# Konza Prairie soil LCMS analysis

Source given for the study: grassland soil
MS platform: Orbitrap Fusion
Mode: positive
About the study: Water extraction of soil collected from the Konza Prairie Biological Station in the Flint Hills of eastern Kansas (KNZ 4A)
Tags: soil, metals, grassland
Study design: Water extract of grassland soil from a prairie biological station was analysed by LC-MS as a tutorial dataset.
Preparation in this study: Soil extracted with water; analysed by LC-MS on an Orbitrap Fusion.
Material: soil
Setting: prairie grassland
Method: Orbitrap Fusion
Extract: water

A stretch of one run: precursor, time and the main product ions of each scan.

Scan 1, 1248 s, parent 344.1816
1. 70.9352 (9%)
2. 73.1059 (11%)
3. 73.9009 (7%)
4. 84.9803 (30%)
5. 86.0008 (37%)
6. 87.9744 (12%)
7. 90.9391 (25%)
8. 97.0600 (14%)
9. 101.0919 (6%)
10. 104.0081 (47%)
11. 116.0275 (100%)
12. 119.9836 (8%)
13. 126.9090 (8%)
14. 129.0352 (7%)
15. 141.1286 (6%)
16. 153.9660 (12%)
17. 156.2018 (5%)
18. 180.1188 (7%)
19. 181.1140 (7%)
20. 183.1653 (9%)
21. 195.0045 (6%)
22. 197.1049 (10%)
23. 201.0115 (78%)
24. 203.0947 (7%)
25. 213.0858 (84%)
26. 223.1508 (5%)
27. 228.9275 (7%)
28. 231.0613 (36%)
29. 245.1048 (6%)
30. 251.9796 (5%)
31. 254.0870 (52%)
32. 267.0027 (7%)
33. 298.0381 (8%)
34. 300.2090 (9%)
35. 326.0721 (9%)
36. 327.0360 (41%)

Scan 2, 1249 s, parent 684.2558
1. 68.9566 (4%)
2. 90.8936 (13%)
3. 127.0163 (58%)
4. 144.8862 (100%)
5. 162.9144 (28%)
6. 167.0340 (4%)
7. 239.9991 (4%)
8. 286.7726 (5%)
9. 298.9894 (5%)
10. 355.0197 (6%)
11. 358.9957 (10%)
12. 379.0643 (5%)
13. 409.9351 (5%)

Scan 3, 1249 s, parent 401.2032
1. 70.0247 (100%)
2. 71.9022 (10%)
3. 86.0204 (11%)
4. 101.0809 (6%)
5. 127.0183 (12%)
6. 139.9571 (8%)
7. 155.0095 (37%)
8. 162.8451 (8%)
9. 171.0896 (8%)
10. 173.1460 (62%)
11. 174.9834 (18%)
12. 181.1879 (14%)
13. 185.1877 (32%)
14. 187.0058 (40%)
15. 195.9837 (23%)
16. 199.1409 (14%)
17. 201.1111 (35%)
18. 209.0817 (24%)
19. 210.9402 (21%)
20. 212.9321 (27%)
21. 214.9919 (21%)
22. 228.2621 (11%)
23. 229.1455 (34%)
24. 231.0522 (43%)
25. 244.9118 (10%)
26. 266.9646 (10%)
27. 270.0551 (13%)
28. 272.1670 (8%)
29. 296.3530 (13%)
30. 302.1324 (15%)
31. 311.1198 (7%)
32. 315.9532 (6%)
33. 340.1946 (20%)
34. 365.3402 (6%)
35. 366.2631 (7%)
36. 368.8123 (9%)

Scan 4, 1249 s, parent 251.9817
1. 54.9780 (7%)
2. 56.9088 (14%)
3. 73.0043 (8%)
4. 85.8974 (5%)
5. 88.0014 (7%)
6. 92.9372 (7%)
7. 94.9653 (6%)
8. 100.9799 (4%)
9. 103.9987 (5%)
10. 110.0196 (4%)
11. 117.0675 (9%)
12. 123.0127 (4%)
13. 136.0279 (100%)
14. 138.1626 (6%)
15. 139.0620 (13%)
16. 149.1023 (6%)
17. 149.9391 (11%)
18. 159.7993 (5%)
19. 161.1824 (6%)
20. 164.2065 (4%)
21. 165.9544 (12%)
22. 177.9859 (10%)
23. 180.0791 (5%)
24. 190.9984 (7%)
25. 192.1039 (6%)
26. 192.8984 (7%)
27. 197.9059 (21%)
28. 206.1701 (16%)
29. 207.0155 (4%)
30. 216.0961 (12%)
31. 220.0827 (17%)
32. 234.0131 (24%)

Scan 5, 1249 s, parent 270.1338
1. 88.0026 (30%)
2. 99.8913 (10%)
3. 107.0892 (9%)
4. 121.0788 (9%)
5. 124.0770 (10%)
6. 133.1361 (9%)
7. 134.8913 (15%)
8. 135.9477 (11%)
9. 137.0942 (7%)
10. 145.0220 (9%)
11. 150.0307 (30%)
12. 151.0318 (27%)
13. 151.9752 (10%)
14. 161.0119 (18%)
15. 161.9911 (11%)
16. 163.0953 (11%)
17. 165.1046 (10%)
18. 167.9541 (8%)
19. 177.9560 (60%)
20. 179.9853 (53%)
21. 181.0373 (23%)
22. 187.9637 (18%)
23. 189.1324 (14%)
24. 193.9231 (12%)
25. 196.0593 (36%)
26. 197.8714 (58%)
27. 205.9930 (72%)
28. 206.9795 (13%)
29. 215.9161 (19%)
30. 217.0098 (9%)
31. 223.9327 (100%)
32. 234.1682 (15%)
33. 235.0689 (12%)
34. 237.9806 (11%)
35. 241.8924 (23%)
36. 252.0181 (69%)

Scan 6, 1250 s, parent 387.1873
1. 69.9591 (21%)
2. 111.9171 (97%)
3. 140.0107 (100%)
4. 156.9080 (31%)

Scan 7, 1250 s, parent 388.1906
1. 70.0110 (24%)
2. 70.9284 (10%)
3. 100.9847 (13%)
4. 110.9081 (19%)
5. 112.0366 (96%)
6. 113.0228 (59%)
7. 128.9801 (32%)
8. 139.9840 (100%)
9. 141.0289 (59%)
10. 146.9931 (30%)
11. 156.9857 (32%)
12. 157.9228 (25%)
13. 217.1568 (4%)
14. 240.9389 (10%)
15. 284.9384 (11%)
16. 307.9122 (5%)
17. 339.1009 (5%)
18. 370.1357 (4%)

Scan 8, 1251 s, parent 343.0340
1. 69.9701 (25%)
2. 70.9302 (31%)
3. 105.0126 (74%)
4. 107.0303 (48%)
5. 110.0139 (40%)
6. 110.8756 (20%)
7. 115.9479 (31%)
8. 129.0531 (30%)
9. 134.8997 (60%)
10. 141.0167 (20%)
11. 163.0442 (100%)
12. 165.1314 (26%)
13. 173.1084 (54%)
14. 180.8916 (19%)
15. 182.9409 (23%)
16. 189.1807 (57%)
17. 198.1631 (19%)
18. 200.1343 (53%)
19. 205.0355 (20%)
20. 205.9234 (18%)
21. 206.9364 (31%)
22. 220.9202 (26%)
23. 223.9136 (38%)
24. 230.0296 (68%)
25. 237.8519 (30%)
26. 240.1553 (62%)
27. 267.9934 (26%)
28. 268.8917 (26%)
29. 280.0497 (23%)
30. 285.0930 (25%)
31. 289.1478 (21%)
32. 296.9129 (32%)
33. 307.2056 (20%)
34. 308.9871 (20%)
35. 310.9371 (61%)
36. 326.1923 (31%)

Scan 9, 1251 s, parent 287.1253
1. 56.0701 (20%)
2. 56.9413 (66%)
3. 68.9786 (44%)
4. 73.9207 (27%)
5. 80.9941 (33%)
6. 82.9468 (47%)
7. 95.1097 (24%)
8. 97.0380 (35%)
9. 111.0346 (87%)
10. 120.9644 (53%)
11. 124.9397 (100%)
12. 126.9550 (53%)
13. 128.1029 (35%)
14. 131.9172 (29%)
15. 134.9339 (35%)
16. 143.1087 (54%)
17. 143.9134 (75%)
18. 149.8191 (31%)
19. 153.0291 (45%)
20. 161.0596 (30%)
21. 162.8661 (51%)
22. 166.9077 (31%)
23. 179.9935 (20%)
24. 183.8732 (22%)
25. 185.1248 (29%)
26. 194.8963 (72%)
27. 195.9794 (27%)
28. 206.0759 (22%)
29. 209.1517 (37%)
30. 213.0271 (36%)
31. 222.9551 (35%)
32. 227.0108 (44%)
33. 241.2050 (50%)
34. 255.0810 (44%)
35. 269.1437 (33%)
36. 287.1278 (37%)

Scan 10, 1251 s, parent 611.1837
1. 72.9296 (26%)
2. 85.9434 (4%)
3. 90.8822 (39%)
4. 127.0054 (6%)
5. 144.0804 (5%)
6. 149.0159 (9%)
7. 149.9364 (19%)
8. 173.9321 (4%)
9. 193.1153 (11%)
10. 201.0232 (12%)
11. 217.0526 (6%)
12. 221.0335 (39%)
13. 225.0006 (10%)
14. 267.0094 (4%)
15. 280.9134 (14%)
16. 282.0027 (21%)
17. 284.0996 (5%)
18. 285.0560 (42%)
19. 286.0014 (18%)
20. 300.1145 (27%)
21. 301.2459 (7%)
22. 334.0523 (7%)
23. 335.2454 (4%)
24. 340.9962 (4%)
25. 350.2220 (8%)
26. 355.0558 (100%)
27. 356.0306 (74%)
28. 360.9086 (9%)
29. 363.6750 (7%)
30. 395.9841 (7%)
31. 401.0089 (6%)
32. 402.1967 (5%)
33. 412.0363 (6%)
34. 419.7843 (21%)

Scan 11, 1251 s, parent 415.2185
1. 70.0630 (100%)
2. 71.0022 (13%)
3. 85.9367 (14%)
4. 116.0814 (32%)
5. 127.0645 (11%)
6. 128.0344 (28%)
7. 140.9402 (33%)
8. 151.0835 (12%)
9. 158.8012 (11%)
10. 169.1245 (22%)
11. 173.2016 (11%)
12. 180.9836 (13%)
13. 186.9845 (64%)
14. 198.9309 (22%)
15. 201.0855 (44%)
16. 204.0093 (12%)
17. 209.0605 (15%)
18. 213.0336 (45%)
19. 214.9979 (18%)
20. 219.1263 (28%)
21. 227.0485 (31%)
22. 229.1435 (30%)
23. 231.2703 (10%)
24. 244.9421 (11%)
25. 255.0804 (13%)
26. 268.1551 (21%)
27. 273.1397 (13%)
28. 278.8698 (14%)
29. 295.2796 (30%)
30. 296.1145 (12%)
31. 302.1168 (27%)
32. 308.2095 (13%)
33. 323.1915 (11%)
34. 331.3340 (10%)
35. 339.2463 (10%)
36. 379.8044 (10%)

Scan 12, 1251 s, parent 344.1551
1. 61.0070 (10%)
2. 68.9974 (10%)
3. 69.9160 (57%)
4. 72.9567 (13%)
5. 74.0067 (10%)
6. 82.9164 (8%)
7. 85.0626 (29%)
8. 86.1008 (26%)
9. 90.9981 (13%)
10. 97.0348 (12%)
11. 103.9123 (31%)
12. 108.9222 (7%)
13. 116.0213 (88%)
14. 119.9681 (14%)
15. 126.9296 (8%)
16. 128.9490 (18%)
17. 138.0633 (9%)
18. 141.1238 (15%)
19. 144.8674 (9%)
20. 152.9493 (7%)
21. 154.1041 (13%)
22. 162.9322 (10%)
23. 164.0126 (7%)
24. 179.9345 (7%)
25. 180.9990 (7%)
26. 197.1111 (16%)
27. 201.1323 (100%)
28. 213.0501 (100%)
29. 228.9784 (11%)
30. 231.0912 (25%)
31. 231.8578 (7%)
32. 236.9904 (19%)
33. 254.1792 (48%)
34. 263.0421 (9%)
35. 300.2341 (8%)
36. 327.0958 (30%)

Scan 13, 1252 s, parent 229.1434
1. 58.9640 (13%)
2. 68.9886 (19%)
3. 70.9674 (9%)
4. 72.0853 (7%)
5. 73.0131 (9%)
6. 80.8838 (24%)
7. 82.9064 (17%)
8. 84.9554 (10%)
9. 85.8977 (9%)
10. 93.0563 (22%)
11. 94.8805 (27%)
12. 98.9519 (13%)
13. 105.0121 (16%)
14. 107.0816 (40%)
15. 109.1029 (32%)
16. 110.9209 (25%)
17. 113.0091 (14%)
18. 115.0755 (9%)
19. 116.0950 (18%)
20. 118.9603 (18%)
21. 121.0453 (21%)
22. 123.0934 (100%)
23. 125.1050 (13%)
24. 130.9482 (24%)
25. 132.9197 (18%)
26. 135.0410 (27%)
27. 137.0557 (30%)
28. 140.9701 (9%)
29. 147.0430 (19%)
30. 151.0117 (15%)
31. 152.9742 (13%)
32. 165.0791 (26%)
33. 169.0233 (24%)
34. 179.0654 (9%)
35. 197.0287 (58%)
36. 216.2472 (10%)

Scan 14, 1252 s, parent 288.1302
1. 69.0160 (8%)
2. 70.8869 (6%)
3. 83.9732 (9%)
4. 86.9627 (8%)
5. 88.0448 (20%)
6. 88.9408 (18%)
7. 98.0384 (8%)
8. 98.9071 (9%)
9. 100.0822 (6%)
10. 101.0269 (23%)
11. 101.9751 (27%)
12. 103.1005 (10%)
13. 109.0539 (7%)
14. 113.0236 (22%)
15. 114.9906 (100%)
16. 123.0846 (14%)
17. 125.0325 (9%)
18. 127.0449 (6%)
19. 130.0003 (57%)
20. 143.0632 (14%)
21. 144.0039 (26%)
22. 157.9331 (6%)
23. 159.0940 (34%)
24. 174.0330 (98%)
25. 179.2121 (7%)
26. 185.0098 (10%)
27. 188.0635 (16%)
28. 189.0663 (13%)
29. 190.9616 (8%)
30. 195.1648 (6%)
31. 217.1569 (7%)
32. 224.1523 (7%)
33. 227.7617 (6%)
34. 243.9889 (6%)
35. 252.9277 (10%)
36. 256.1600 (6%)

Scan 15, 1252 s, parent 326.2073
1. 70.0587 (56%)
2. 85.9848 (13%)
3. 116.0151 (21%)
4. 181.0655 (10%)
5. 183.1629 (18%)
6. 209.0737 (7%)
7. 211.0797 (5%)
8. 212.9949 (100%)

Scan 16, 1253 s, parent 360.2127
1. 69.8968 (7%)
2. 71.9169 (11%)
3. 83.9574 (5%)
4. 85.9897 (19%)
5. 104.9405 (4%)
6. 117.9863 (11%)
7. 129.0008 (15%)
8. 162.9240 (9%)
9. 170.0877 (5%)
10. 180.9832 (10%)
11. 196.9870 (41%)
12. 209.1004 (4%)
13. 215.1969 (46%)
14. 231.0545 (6%)
15. 342.0752 (5%)
16. 343.0574 (100%)

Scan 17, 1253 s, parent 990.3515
1. 68.9350 (7%)
2. 84.9693 (73%)
3. 96.8806 (11%)
4. 103.0928 (24%)
5. 126.9583 (34%)
6. 138.1207 (8%)
7. 142.8297 (7%)
8. 144.9614 (100%)
9. 162.1382 (19%)
10. 162.9907 (15%)
11. 196.1328 (8%)
12. 241.0081 (9%)
13. 273.9996 (4%)
14. 370.2511 (11%)

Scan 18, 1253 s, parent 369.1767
1. 66.8987 (6%)
2. 69.9654 (37%)
3. 111.9669 (97%)
4. 113.9035 (6%)
5. 120.0047 (36%)
6. 126.1590 (9%)
7. 127.0391 (9%)
8. 139.9407 (45%)
9. 148.8625 (7%)
10. 157.0479 (12%)
11. 163.0176 (6%)
12. 166.0208 (12%)
13. 180.9959 (7%)
14. 199.9960 (14%)
15. 201.0494 (6%)
16. 234.1338 (8%)
17. 252.0122 (12%)
18. 253.9894 (8%)
19. 256.0059 (6%)
20. 270.2921 (6%)
21. 272.0056 (9%)
22. 276.2501 (8%)
23. 287.2056 (6%)
24. 290.9070 (15%)
25. 296.9538 (20%)
26. 298.0740 (24%)
27. 305.1909 (13%)
28. 309.1287 (12%)
29. 310.0374 (10%)
30. 310.9531 (13%)
31. 315.9372 (11%)
32. 325.1651 (7%)
33. 327.0268 (100%)
34. 337.2681 (8%)
35. 351.0288 (22%)
36. 355.0777 (14%)

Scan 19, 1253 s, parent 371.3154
1. 56.9067 (13%)
2. 59.0569 (5%)
3. 70.0051 (19%)
4. 71.0354 (20%)
5. 82.9737 (9%)
6. 100.9345 (80%)
7. 109.0036 (10%)
8. 110.9375 (54%)
9. 115.0586 (6%)
10. 115.9056 (9%)
11. 127.0329 (7%)
12. 129.0819 (100%)
13. 130.0694 (6%)
14. 146.8507 (40%)
15. 149.0552 (15%)
16. 151.0054 (7%)
17. 156.1095 (4%)
18. 160.8272 (5%)
19. 164.0449 (4%)
20. 173.0717 (18%)
21. 187.1585 (16%)
22. 196.0529 (5%)
23. 211.2267 (5%)
24. 223.8927 (15%)
25. 254.8982 (7%)
26. 264.9475 (8%)
27. 268.2009 (8%)
28. 284.9480 (18%)
29. 289.1592 (6%)
30. 294.9326 (5%)
31. 299.1417 (11%)
32. 307.0192 (10%)
33. 327.1588 (16%)
34. 329.0461 (5%)
35. 339.0814 (5%)
36. 353.1046 (7%)

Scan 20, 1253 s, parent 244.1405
1. 54.9523 (19%)
2. 68.8963 (41%)
3. 80.9187 (40%)
4. 83.0223 (47%)
5. 84.0506 (36%)
6. 92.9304 (20%)
7. 97.0258 (28%)
8. 106.9851 (32%)
9. 108.9773 (50%)
10. 110.9702 (42%)
11. 121.0518 (70%)
12. 123.0500 (100%)
13. 125.0078 (25%)
14. 131.1276 (22%)
15. 135.1810 (36%)
16. 139.0789 (24%)
17. 145.0679 (23%)
18. 149.9815 (23%)
19. 151.1072 (31%)
20. 152.0235 (26%)
21. 152.9562 (36%)
22. 155.9681 (26%)
23. 163.0168 (55%)
24. 166.0530 (39%)
25. 167.0498 (29%)
26. 168.9771 (34%)
27. 180.0716 (79%)
28. 184.1200 (37%)
29. 188.0844 (19%)
30. 191.1259 (31%)
31. 198.0371 (41%)
32. 200.0965 (29%)
33. 209.0342 (32%)
34. 212.0088 (32%)
35. 226.0479 (74%)
36. 227.0391 (24%)

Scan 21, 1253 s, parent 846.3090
1. 84.8843 (38%)
2. 96.9677 (8%)
3. 127.0708 (15%)
4. 144.8858 (100%)
5. 174.1281 (4%)
6. 325.3764 (9%)

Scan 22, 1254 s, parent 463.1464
1. 72.9993 (9%)
2. 74.1015 (5%)
3. 90.9388 (19%)
4. 129.0569 (5%)
5. 149.0302 (13%)
6. 149.9717 (4%)
7. 166.8474 (13%)
8. 167.8162 (6%)
9. 174.1772 (5%)
10. 225.0267 (13%)
11. 226.0585 (8%)
12. 229.9738 (5%)
13. 317.2043 (5%)
14. 341.0145 (25%)
15. 341.9613 (56%)
16. 343.2205 (9%)
17. 352.8706 (7%)
18. 358.9805 (21%)
19. 359.9820 (100%)
20. 430.1008 (8%)

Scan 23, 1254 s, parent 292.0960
1. 59.9060 (29%)
2. 85.9563 (9%)
3. 87.0341 (9%)
4. 87.9982 (17%)
5. 88.9855 (9%)
6. 93.0126 (7%)
7. 95.0073 (11%)
8. 109.0286 (20%)
9. 115.0650 (10%)
10. 117.9269 (6%)
11. 126.0061 (10%)
12. 128.9774 (11%)
13. 137.9980 (23%)
14. 140.0000 (11%)
15. 152.0527 (19%)
16. 156.9653 (17%)
17. 159.0706 (8%)
18. 165.1030 (7%)
19. 171.8710 (13%)
20. 173.9650 (11%)
21. 174.9198 (73%)
22. 180.1257 (14%)
23. 187.9248 (8%)
24. 188.9392 (100%)
25. 196.1619 (17%)
26. 201.0008 (16%)
27. 204.8925 (11%)
28. 214.1755 (7%)
29. 218.0444 (9%)
30. 232.9374 (10%)
31. 243.0547 (21%)
32. 246.2582 (10%)
33. 248.0259 (89%)
34. 256.8921 (24%)
35. 260.1978 (12%)
36. 264.1281 (8%)

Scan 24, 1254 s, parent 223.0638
1. 81.0835 (9%)
2. 92.9617 (6%)
3. 105.1077 (5%)
4. 107.0083 (9%)
5. 110.8575 (9%)
6. 111.8585 (5%)
7. 118.9953 (17%)
8. 121.0724 (14%)
9. 134.9043 (15%)
10. 146.8898 (13%)
11. 148.9013 (100%)
12. 151.0696 (5%)
13. 158.9331 (21%)
14. 161.0079 (5%)
15. 161.8548 (6%)
16. 162.9072 (25%)
17. 164.9418 (6%)
18. 172.9441 (4%)
19. 177.1147 (6%)
20. 179.0819 (9%)
21. 190.9361 (13%)
22. 192.9167 (4%)
23. 195.1358 (11%)
24. 196.0459 (5%)
25. 205.0333 (4%)
26. 205.9994 (5%)
27. 207.1171 (10%)
28. 208.9230 (37%)

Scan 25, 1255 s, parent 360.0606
1. 69.9207 (8%)
2. 71.9493 (12%)
3. 86.0810 (23%)
4. 101.9655 (7%)
5. 104.9279 (4%)
6. 118.0279 (9%)
7. 128.9712 (14%)
8. 162.9709 (9%)
9. 170.0607 (6%)
10. 181.1154 (16%)
11. 197.0672 (32%)
12. 201.0021 (7%)
13. 209.0129 (9%)
14. 215.0347 (49%)
15. 231.0685 (7%)
16. 243.1605 (6%)
17. 343.0098 (100%)

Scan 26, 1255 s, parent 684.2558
1. 84.9651 (59%)
2. 90.9362 (10%)
3. 96.9599 (16%)
4. 99.1108 (5%)
5. 126.9220 (51%)
6. 145.0032 (100%)
7. 162.8840 (21%)

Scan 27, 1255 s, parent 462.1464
1. 72.9895 (9%)
2. 90.9634 (14%)
3. 148.9648 (20%)
4. 166.9729 (8%)
5. 223.0372 (5%)
6. 224.9686 (13%)
7. 324.9281 (9%)
8. 340.9129 (49%)
9. 342.9884 (6%)
10. 358.8602 (100%)
11. 359.6865 (5%)
12. 361.6845 (4%)
13. 429.0317 (5%)

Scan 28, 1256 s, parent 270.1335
1. 73.8889 (10%)
2. 87.9912 (28%)
3. 99.9849 (8%)
4. 109.9244 (8%)
5. 133.0077 (9%)
6. 134.9898 (11%)
7. 137.0886 (8%)
8. 140.0306 (9%)
9. 149.9683 (20%)
10. 151.0261 (23%)
11. 153.8851 (15%)
12. 161.0625 (19%)
13. 162.0456 (9%)
14. 162.9855 (15%)
15. 168.0694 (8%)
16. 178.0811 (40%)
17. 179.9592 (40%)
18. 181.0069 (23%)
19. 188.1947 (10%)
20. 189.0952 (7%)
21. 190.1605 (8%)
22. 191.9935 (7%)
23. 196.1067 (47%)
24. 197.1938 (10%)
25. 197.9841 (50%)
26. 206.0452 (64%)
27. 206.8787 (18%)
28. 208.1113 (17%)
29. 210.0364 (8%)
30. 211.9192 (8%)
31. 215.8330 (17%)
32. 217.1270 (7%)
33. 223.9466 (100%)
34. 238.0403 (11%)
35. 241.7501 (24%)
36. 252.1699 (55%)

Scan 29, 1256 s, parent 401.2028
1. 69.9702 (64%)
2. 86.0414 (13%)
3. 86.9819 (8%)
4. 92.9972 (5%)
5. 116.0544 (12%)
6. 125.9436 (6%)
7. 136.0298 (5%)
8. 143.0192 (5%)
9. 155.0843 (7%)
10. 173.0781 (100%)
11. 175.0906 (8%)
12. 180.9690 (20%)
13. 183.1137 (10%)
14. 185.0855 (26%)
15. 187.0228 (29%)
16. 190.9724 (7%)
17. 196.0733 (13%)
18. 201.1469 (39%)
19. 209.0225 (13%)
20. 213.2588 (17%)
21. 215.0752 (24%)
22. 225.0139 (8%)
23. 229.0935 (32%)
24. 231.0181 (9%)
25. 239.1427 (6%)
26. 270.0439 (11%)
27. 291.1992 (9%)
28. 294.0388 (5%)
29. 296.9370 (5%)
30. 307.9357 (6%)
31. 324.2017 (7%)
32. 327.1054 (7%)
33. 339.2838 (5%)
34. 340.9789 (7%)
35. 365.0650 (14%)
36. 371.1044 (6%)

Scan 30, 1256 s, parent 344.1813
1. 70.8793 (7%)
2. 73.0574 (6%)
3. 73.9965 (14%)
4. 74.9986 (28%)
5. 82.9657 (17%)
6. 84.9203 (13%)
7. 86.1008 (24%)
8. 90.9530 (13%)
9. 96.9910 (12%)
10. 101.0308 (11%)
11. 104.0267 (35%)
12. 116.0417 (70%)
13. 119.9806 (7%)
14. 128.9429 (10%)
15. 130.0356 (7%)
16. 132.9508 (7%)
17. 141.0396 (11%)
18. 145.0109 (12%)
19. 153.0042 (10%)
20. 153.9764 (12%)
21. 155.9608 (12%)
22. 181.0448 (13%)
23. 183.0797 (12%)
24. 185.0559 (8%)
25. 197.1121 (13%)
26. 201.0072 (99%)
27. 207.1643 (7%)
28. 213.0020 (100%)
29. 229.1008 (11%)
30. 231.0913 (22%)
31. 245.0976 (6%)
32. 254.1353 (25%)
33. 268.1584 (7%)
34. 308.8253 (7%)
35. 327.0040 (36%)
36. 344.1789 (38%)
